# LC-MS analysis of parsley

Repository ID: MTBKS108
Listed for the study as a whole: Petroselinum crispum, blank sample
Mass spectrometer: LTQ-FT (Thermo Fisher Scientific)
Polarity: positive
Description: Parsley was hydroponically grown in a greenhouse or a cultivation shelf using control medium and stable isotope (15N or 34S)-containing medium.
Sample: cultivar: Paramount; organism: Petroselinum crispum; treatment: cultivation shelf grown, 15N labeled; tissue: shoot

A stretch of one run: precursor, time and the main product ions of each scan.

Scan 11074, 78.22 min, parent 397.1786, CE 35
1. 379.320:999
2. 378.289:248
3. 351.353:151
4. 361.323:76
5. 149.065:55
6. 373.818:43
7. 243.956:41
8. 388.344:40
9. 355.342:36
10. 341.307:36
11. 207.165:36
12. 285.216:32
13. 349.389:30
14. 339.404:26
15. 313.138:24
16. 347.884:24
17. 322.969:24
18. 336.183:23
19. 164.065:23
20. 311.045:23
21. 262.958:23
22. 241.192:21
23. 248.946:21
24. 369.278:21
25. 298.147:18
26. 161.160:13

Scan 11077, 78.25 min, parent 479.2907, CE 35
1. 337.308:999
2. 461.219:52
3. 338.356:13

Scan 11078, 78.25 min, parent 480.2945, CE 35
1. 338.404:999
2. 337.343:698
3. 462.366:62
4. 461.390:60
5. 471.330:17
6. 428.720:11

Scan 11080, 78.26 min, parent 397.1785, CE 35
1. 379.338:999
2. 351.258:132
3. 361.415:122
4. 196.985:68
5. 299.175:66
6. 311.201:52
7. 267.337:50
8. 211.173:45
9. 356.130:44
10. 138.148:42
11. 388.239:40
12. 327.272:36
13. 338.972:36
14. 269.100:32
15. 193.998:32
16. 239.239:30
17. 390.261:28
18. 121.025:28
19. 208.995:26
20. 261.082:26
21. 335.408:26
22. 355.374:26
23. 165.165:24
24. 369.449:24
25. 260.257:22
26. 313.210:22
27. 151.061:20
28. 297.077:20
29. 380.313:20
30. 246.264:18
31. 257.138:18

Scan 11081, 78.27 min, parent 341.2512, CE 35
1. 323.319:999
2. 243.208:745
3. 148.994:518
4. 191.147:217
5. 177.115:110
6. 285.234:109
7. 217.217:80
8. 267.232:66
9. 281.287:45
10. 151.140:45
11. 257.140:44
12. 241.138:43
13. 175.123:35
14. 203.171:31
15. 215.158:30
16. 247.192:28
17. 259.253:28
18. 313.360:28
19. 205.215:26
20. 121.038:24
21. 201.079:23
22. 135.109:22
23. 233.110:22
24. 189.101:21
25. 305.330:21
26. 245.114:20
27. 207.098:19
28. 147.077:19
29. 283.250:19
30. 253.183:18
31. 239.191:17
32. 125.060:17
33. 161.069:15
34. 231.159:14
35. 299.272:14
36. 163.096:13

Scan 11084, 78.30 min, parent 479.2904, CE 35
1. 337.319:999
2. 338.324:988
3. 461.303:77
4. 462.264:53
5. 422.295:24
6. 406.474:13
7. 308.076:12

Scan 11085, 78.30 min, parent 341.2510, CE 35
1. 323.250:999
2. 243.089:713
3. 149.070:477
4. 191.085:192
5. 177.071:92
6. 285.126:92
7. 217.138:71
8. 267.222:48
9. 203.167:42
10. 281.152:42
11. 247.255:33
12. 175.093:31
13. 257.182:30
14. 215.179:28
15. 241.255:28
16. 151.059:27
17. 305.304:26
18. 135.102:24
19. 206.977:22
20. 233.163:22
21. 120.987:21
22. 205.164:21
23. 109.019:20
24. 201.067:19
25. 259.224:19
26. 283.266:17
27. 231.215:16
28. 189.151:16
29. 313.358:15
30. 187.095:15
31. 161.097:14
32. 147.048:13
33. 163.085:13
34. 137.132:12
35. 299.056:12
36. 125.073:12

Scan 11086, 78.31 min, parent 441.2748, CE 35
1. 423.192:999
2. 299.357:715
3. 395.341:114
4. 367.947:58
5. 311.157:27
6. 432.352:27
7. 424.130:27
8. 211.060:26
9. 291.264:24
10. 413.434:22
11. 287.174:21
12. 237.074:20
13. 271.300:19
14. 411.420:14

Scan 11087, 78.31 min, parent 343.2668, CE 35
1. 325.275:999
2. 324.348:177
3. 244.198:35
4. 307.340:31
5. 243.111:22
6. 148.976:16
7. 245.175:15
8. 247.307:12
9. 192.207:11
10. 123.067:10

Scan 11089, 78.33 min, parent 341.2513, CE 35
1. 323.260:999
2. 243.187:548
3. 149.094:400
4. 191.051:155
5. 177.128:86
6. 217.098:64
7. 285.148:63
8. 267.274:49
9. 281.224:33
10. 247.306:32
11. 135.049:30
12. 241.158:30
13. 257.112:29
14. 151.125:28
15. 121.006:28
16. 175.055:25
17. 203.168:25
18. 205.236:20
19. 215.145:20
20. 147.031:19
21. 245.298:18
22. 283.280:17
23. 305.294:17
24. 231.138:17
25. 109.049:16
26. 201.070:15
27. 107.003:15
28. 299.319:15
29. 229.217:14
30. 225.213:14
31. 233.188:14
32. 125.103:14
33. 172.958:14
34. 187.027:13
35. 163.145:12
36. 161.051:12

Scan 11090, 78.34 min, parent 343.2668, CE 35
1. 325.285:999
2. 324.264:132
3. 307.317:35
4. 244.209:28
5. 245.246:19
6. 247.216:14

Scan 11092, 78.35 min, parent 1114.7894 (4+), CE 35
1. 1080.792:999
2. 1043.806:888
3. 1440.407:789
4. 1076.183:693
5. 1391.303:608
6. 1191.294:448
7. 1270.267:362
8. 1096.975:343
9. 1754.580:342
10. 460.200:335
11. 1697.099:325
12. 1516.527:264
13. 1372.896:255
14. 1326.569:245
15. 796.152:230
16. 1448.682:230
17. 1242.600:203
18. 1058.927:176
19. 1435.246:170
20. 1265.142:168
21. 1077.975:167
22. 1159.543:167
23. 1555.499:151
24. 1078.755:132
25. 1329.319:132
26. 1919.887:131
27. 1601.394:123
28. 950.526:122
29. 1345.202:122
30. 1430.301:122
31. 1708.796:122
32. 1133.823:114
33. 1411.808:114
34. 1221.463:114
35. 1062.632:105
36. 1335.733:105

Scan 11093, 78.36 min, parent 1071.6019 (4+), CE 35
1. 1292.738:999
2. 1234.923:905
3. 1292.028:452
4. 908.709:432
5. 1259.371:424
6. 1321.651:408
7. 1053.486:243
8. 894.520:190
9. 1547.293:175
10. 1236.027:152
11. 779.090:142
12. 1537.275:127
13. 1226.216:127
14. 715.821:127
15. 1294.028:126
16. 702.358:122
17. 845.483:122
18. 1096.743:119
19. 900.104:117
20. 1889.932:113
21. 1337.434:112
22. 981.113:107
23. 859.924:99
24. 1389.703:97
25. 1169.191:88
26. 409.591:78
27. 657.349:73
28. 1611.485:73
29. 1405.958:72
30. 1444.323:68
31. 1187.840:68
32. 1652.247:68
33. 862.404:63
34. 668.131:63
35. 637.102:58
36. 1349.221:58

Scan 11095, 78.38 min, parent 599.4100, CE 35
1. 221.186:999
2. 507.508:461
3. 581.533:381
4. 391.338:350
5. 427.458:237
6. 203.194:141
7. 419.385:139
8. 299.320:118
9. 247.209:102
10. 563.537:73
11. 365.403:67
12. 441.343:63
13. 301.248:53
14. 207.086:53
15. 209.092:52
16. 287.225:49
17. 235.203:47
18. 377.456:46
19. 181.076:46
20. 453.436:45
21. 281.289:42
22. 211.204:40
23. 543.490:40
24. 373.371:39
25. 327.403:35
26. 347.309:35
27. 345.422:33
28. 261.164:31
29. 311.156:31
30. 525.505:31
31. 223.268:29
32. 285.268:26
33. 359.343:25
34. 313.277:25
35. 335.355:24
36. 185.136:22

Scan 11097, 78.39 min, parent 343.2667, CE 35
1. 325.308:999
2. 247.310:15
3. 315.296:14

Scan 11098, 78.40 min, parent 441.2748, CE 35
1. 423.225:999
2. 299.229:931
3. 367.936:129
4. 269.130:102
5. 424.091:99
6. 385.048:89
7. 395.402:63
8. 400.161:53
9. 432.281:53
10. 326.064:53
11. 397.977:49
12. 398.991:49
13. 411.008:43
14. 426.197:39
15. 293.280:39
16. 210.041:39

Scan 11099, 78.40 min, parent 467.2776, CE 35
1. 449.354:999
2. 289.080:343
3. 271.185:304
4. 228.235:244
5. 298.267:230
6. 408.793:230
7. 333.165:216
8. 371.184:201
9. 279.280:201
10. 382.396:188
11. 375.403:186
12. 390.066:176
13. 345.229:173
14. 420.920:158
15. 275.991:128
16. 428.406:128
17. 431.332:114

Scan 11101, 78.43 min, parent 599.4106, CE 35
1. 221.161:999
2. 581.396:623
3. 507.448:591
4. 391.322:356
5. 427.427:165
6. 419.412:164
7. 563.434:120
8. 203.139:97
9. 365.414:94
10. 299.290:80
11. 247.209:79
12. 453.422:68
13. 211.130:55
14. 543.369:54
15. 373.340:54
16. 181.068:52
17. 207.152:51
18. 327.263:49
19. 441.369:48
20. 287.265:48
21. 209.210:47
22. 301.259:42
23. 425.411:41
24. 355.328:40
25. 293.337:33
26. 235.220:31
27. 363.382:31
28. 291.208:31
29. 284.974:31
30. 413.392:30
31. 525.384:29
32. 259.062:28
33. 415.247:28
34. 237.128:28
35. 263.193:27
36. 383.170:27

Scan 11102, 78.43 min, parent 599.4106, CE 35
1. 221.153:999
2. 581.482:412
3. 582.556:331
4. 507.493:330
5. 391.344:272
6. 508.514:254
7. 222.143:207
8. 299.249:172
9. 428.517:125
10. 427.502:113
11. 203.169:107
12. 419.403:104
13. 564.403:96
14. 389.146:86
15. 563.517:80
16. 181.171:76
17. 543.397:74
18. 206.988:70
19. 287.298:68
20. 209.104:58
21. 420.475:56
22. 183.072:52
23. 365.417:50
24. 235.295:49
25. 506.805:48
26. 373.361:47
27. 525.465:46
28. 225.202:45
29. 281.127:44
30. 301.284:40
31. 349.312:39
32. 526.379:38
33. 442.452:36
34. 444.403:35
35. 378.318:34
36. 441.282:32

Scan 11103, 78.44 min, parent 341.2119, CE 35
1. 323.255:999
2. 243.180:194
3. 149.039:167
4. 191.121:69
5. 177.129:39
6. 135.053:36
7. 285.218:36
8. 305.272:34
9. 217.145:32
10. 121.046:29
11. 189.108:21
12. 175.077:19
13. 299.293:18
14. 109.024:18
15. 281.200:17
16. 147.031:16
17. 245.294:16
18. 161.045:15
19. 257.207:13
20. 157.044:13
21. 313.279:12
22. 203.150:12
23. 163.089:12
24. 231.117:12
25. 151.087:12
26. 241.236:11
27. 267.206:11
28. 107.069:11
29. 173.114:11

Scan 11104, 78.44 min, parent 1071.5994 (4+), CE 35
1. 1234.876:999
2. 1259.428:835
3. 908.635:404
4. 409.427:253
5. 1292.192:248
6. 722.523:234
7. 844.741:232
8. 1321.620:231
9. 1364.611:214
10. 1300.526:184
11. 1574.866:161
12. 1235.739:153
13. 1401.134:137
14. 1183.213:132
15. 1132.354:122
16. 862.415:108
17. 964.846:101
18. 1292.846:96
19. 1889.944:96
20. 778.952:96
21. 1187.499:91
22. 1265.608:91
23. 1992.829:86
24. 843.765:81
25. 1960.634:81
26. 852.763:76
27. 1032.360:76
28. 1006.659:71
29. 1054.398:68
30. 1464.300:66
31. 1688.032:66
32. 1497.542:61
33. 650.679:61
34. 1160.519:61
35. 485.437:61
36. 845.855:61

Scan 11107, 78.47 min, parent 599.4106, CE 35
1. 221.133:999
2. 507.391:787
3. 581.480:642
4. 391.354:561
5. 427.426:218
6. 299.274:173
7. 247.103:147
8. 563.386:135
9. 203.127:121
10. 419.375:120
11. 365.287:103
12. 373.328:98
13. 543.453:97
14. 441.441:95
15. 453.312:75
16. 325.260:67
17. 401.438:65
18. 545.475:60
19. 287.301:59
20. 207.139:55
21. 359.348:52
22. 327.190:50
23. 311.259:49
24. 425.435:48
25. 387.398:45
26. 275.245:44
27. 209.229:43
28. 253.106:42
29. 413.496:41
30. 183.067:40
31. 251.292:39
32. 211.093:37
33. 303.349:36
34. 355.428:35
35. 345.269:35
36. 317.384:35

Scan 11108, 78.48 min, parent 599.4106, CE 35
1. 221.138:999
2. 508.485:367
3. 507.481:339
4. 582.530:338
5. 581.479:337
6. 222.130:212
7. 391.383:205
8. 428.415:128
9. 365.353:107
10. 299.259:106
11. 203.142:105
12. 373.378:91
13. 420.334:88
14. 247.302:84
15. 563.477:83
16. 525.545:77
17. 427.380:75
18. 564.408:67
19. 211.107:66
20. 207.149:65
21. 301.264:62
22. 233.184:62
23. 453.478:56
24. 287.359:53
25. 281.156:51
26. 543.316:50
27. 195.154:49
28. 441.439:48
29. 209.055:48
30. 238.261:48
31. 300.301:47
32. 366.360:45
33. 185.095:42
34. 591.146:42
35. 568.522:41
36. 317.310:41

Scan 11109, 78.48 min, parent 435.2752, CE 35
1. 271.125:999
2. 417.179:897
3. 253.135:526
4. 235.197:169
5. 399.238:83
6. 164.874:63
7. 146.938:60
8. 217.248:55
9. 416.384:39
10. 219.212:39
11. 426.112:35
12. 344.686:30
13. 273.201:28
14. 389.256:26
15. 393.954:24
16. 154.105:16
17. 319.294:16
18. 322.892:16
19. 175.147:14
20. 161.164:14
21. 292.208:14
22. 315.340:12
23. 291.324:12
24. 391.403:12
25. 249.284:12
26. 170.862:11
27. 272.197:11
28. 169.172:10
29. 263.225:10
30. 301.276:10

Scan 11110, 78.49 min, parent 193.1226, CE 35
1. 146.984:999
2. 175.005:430
3. 136.999:189
4. 105.035:98
5. 165.065:61
6. 123.044:51
7. 149.018:45
8. 90.921:31
9. 121.054:22
10. 92.998:18
11. 107.056:17
12. 81.014:13
13. 110.988:13
14. 71.016:13
15. 119.062:12

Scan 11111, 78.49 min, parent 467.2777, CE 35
1. 449.260:999
2. 407.189:852
3. 408.816:516
4. 274.331:500
5. 421.390:400
6. 436.490:390
7. 393.456:367
8. 379.295:348
9. 276.250:302
10. 387.218:283
11. 448.420:250
12. 422.439:234
13. 423.496:233
14. 400.936:217
15. 431.406:217
16. 305.110:183
17. 337.207:182
18. 280.917:166
19. 353.188:150
20. 443.453:132

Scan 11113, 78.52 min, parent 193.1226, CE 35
1. 147.039:999
2. 175.023:423
3. 136.992:187
4. 104.965:95
5. 165.034:54
6. 123.035:50
7. 149.047:45
8. 90.990:30
9. 121.098:20
10. 93.042:19
11. 80.981:15
12. 107.011:15
13. 70.983:11
14. 119.094:11
15. 111.021:11

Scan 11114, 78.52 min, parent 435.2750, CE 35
1. 271.190:999
2. 417.105:788
3. 253.194:395
4. 235.209:273
5. 217.230:113
6. 146.908:63
7. 399.348:26
8. 165.007:25
9. 426.423:17
10. 389.106:16
11. 242.191:16
12. 364.953:16
13. 179.057:15
14. 328.125:15
15. 376.409:13
16. 339.247:13
17. 310.149:12
18. 401.357:11
19. 418.417:11
20. 337.137:11
21. 295.208:11
22. 394.415:10
23. 209.041:10

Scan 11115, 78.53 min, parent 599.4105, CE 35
1. 221.094:999
2. 581.423:457
3. 508.459:449
4. 582.470:436
5. 222.134:335
6. 391.136:279
7. 507.502:232
8. 392.405:189
9. 427.472:160
10. 203.152:154
11. 428.482:104
12. 299.214:88
13. 419.327:82
14. 454.354:75
15. 564.455:69
16. 247.120:69
17. 543.399:65
18. 467.397:62
19. 327.322:58
20. 361.325:58
21. 207.152:57
22. 420.399:57
23. 520.548:55
24. 303.107:53
25. 366.384:50
26. 355.261:49
27. 373.111:49
28. 414.499:46
29. 418.448:44
30. 459.966:43
31. 573.040:43
32. 364.352:42
33. 436.398:42
34. 301.290:42
35. 396.450:42
36. 326.134:40

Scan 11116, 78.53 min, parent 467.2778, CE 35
1. 449.259:999
2. 385.365:604
3. 421.358:339
4. 458.180:320
5. 279.732:214
6. 140.962:214
7. 407.234:203
8. 444.523:176
9. 409.074:175
10. 370.799:174
11. 331.237:165
12. 167.177:155
13. 274.935:146
14. 245.135:146
15. 436.989:138
16. 450.517:136
17. 368.243:136
18. 315.366:136
19. 431.378:136
20. 436.319:131
21. 298.925:127
22. 282.180:116
23. 395.684:107
24. 391.245:107
25. 230.998:98
26. 437.782:97
27. 381.134:87
28. 400.664:77

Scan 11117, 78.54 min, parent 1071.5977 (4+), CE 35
1. 1234.698:999
2. 1292.601:764
3. 908.489:735
4. 1259.570:549
5. 844.786:363
6. 909.154:210
7. 851.447:166
8. 1053.386:159
9. 409.258:156
10. 843.057:144
11. 1030.626:136
12. 1321.657:136
13. 1033.739:128
14. 1258.569:107
15. 761.778:92
16. 1389.918:92
17. 1236.434:91
18. 1435.749:89
19. 508.745:84
20. 1107.117:84
21. 778.873:83
22. 1356.480:81
23. 792.546:80
24. 894.460:80
25. 1178.094:76
26. 1300.768:76
27. 1342.545:76
28. 965.001:72
29. 845.506:71
30. 730.187:68
31. 1114.752:68
32. 1405.654:68
33. 1235.442:67
34. 1519.478:64
35. 786.587:56
36. 1636.046:56

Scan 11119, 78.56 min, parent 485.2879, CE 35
1. 467.404:999
2. 476.442:698
3. 425.436:237
4. 347.258:225
5. 387.299:223
6. 374.169:210
7. 438.512:171
8. 175.165:159
9. 291.101:144
10. 165.159:132
11. 394.379:130
12. 450.125:117

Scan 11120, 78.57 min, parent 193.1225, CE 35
1. 147.026:999
2. 175.007:437
3. 137.059:183
4. 105.005:96
5. 165.024:59
6. 122.952:51
7. 149.088:48
8. 90.944:30
9. 121.081:20
10. 93.055:19
11. 107.058:17
12. 80.907:15
13. 110.992:12
14. 71.011:10

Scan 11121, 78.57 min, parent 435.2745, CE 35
1. 271.189:999
2. 417.070:963
3. 253.209:513
4. 235.234:182
5. 146.923:111
6. 399.398:63
7. 217.206:62
8. 339.206:56
9. 165.103:52
10. 393.663:34
11. 418.191:24
12. 361.324:22
13. 338.339:21
14. 425.414:19
15. 150.964:18
16. 385.414:17
17. 353.114:16
18. 391.318:16
19. 179.068:14
20. 211.097:13
21. 397.405:13
22. 354.162:12
23. 322.897:12
24. 344.286:12
25. 138.877:12
26. 350.356:10
27. 343.425:10
28. 402.953:10
29. 389.209:10
30. 279.218:10

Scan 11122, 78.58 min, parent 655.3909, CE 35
1. 637.539:999
2. 491.048:409
3. 636.352:401
4. 573.993:316
5. 646.104:220
6. 444.218:217
7. 309.277:195
8. 271.227:195
9. 568.892:185
10. 595.296:184
11. 599.035:173
12. 445.736:165
13. 413.149:156
14. 329.308:144
15. 359.284:141
16. 576.600:141
17. 593.296:140
18. 390.422:130
19. 473.715:118
20. 629.733:108
21. 588.209:108
22. 646.705:108
23. 290.273:86

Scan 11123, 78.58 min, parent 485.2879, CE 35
1. 468.267:999
2. 437.226:568
3. 294.142:412
4. 423.162:370
5. 458.442:315
6. 322.255:270
7. 365.206:257
8. 426.697:242
9. 462.747:214
10. 351.349:214
11. 444.901:213
12. 388.411:185
13. 467.378:184
14. 477.043:156
15. 403.421:142
16. 155.172:142
17. 346.312:142
18. 317.281:141
19. 420.248:127
20. 428.448:127
21. 442.319:127

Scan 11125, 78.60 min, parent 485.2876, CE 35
1. 467.099:999
2. 389.173:748
3. 462.118:461
4. 351.298:459
5. 417.115:389
6. 182.799:369
7. 449.334:318
8. 359.760:300
9. 367.075:282
10. 439.093:264
11. 185.081:233
12. 297.338:230
13. 309.087:229
14. 441.508:229
15. 421.157:229
16. 475.755:228
17. 321.030:228
18. 209.174:211
19. 310.300:210
20. 443.416:175

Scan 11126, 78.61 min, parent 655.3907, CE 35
1. 636.639:999
2. 637.645:320
3. 391.136:232
4. 609.470:148
5. 557.569:134
6. 510.365:106
7. 348.853:99
8. 409.442:99
9. 454.279:99
10. 639.631:99
11. 597.765:92
12. 639.015:92
13. 478.143:85
14. 437.863:84
15. 640.915:84
16. 384.286:84
17. 615.355:78
18. 534.183:70
19. 379.982:70
20. 274.046:66
21. 357.183:63
22. 521.341:56

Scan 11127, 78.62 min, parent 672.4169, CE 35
1. 654.153:999
2. 369.311:262
3. 590.741:243
4. 648.952:174
5. 576.441:165
6. 402.093:136
7. 574.700:126
8. 239.144:126
9. 567.818:125
10. 654.870:125
11. 600.011:116
12. 360.296:96
13. 247.267:87
14. 466.309:76

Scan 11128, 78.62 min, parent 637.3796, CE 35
1. 457.319:999
2. 301.169:233
3. 439.133:218
4. 619.377:208
5. 475.382:184
6. 201.152:64
7. 505.208:62
8. 331.041:52
9. 413.185:40
10. 582.890:33
11. 549.282:28
12. 611.687:27
13. 589.390:27
14. 458.291:27
15. 627.811:26
16. 499.215:25
17. 466.196:25
18. 426.305:24
19. 495.380:22
20. 595.588:21
21. 617.244:19
22. 577.285:18
23. 189.236:18
24. 497.261:18
25. 536.878:18
26. 614.887:17
27. 477.318:16
28. 353.423:16
29. 384.133:16
30. 257.211:15
31. 272.006:13
32. 480.744:13
33. 444.103:13
34. 445.055:13
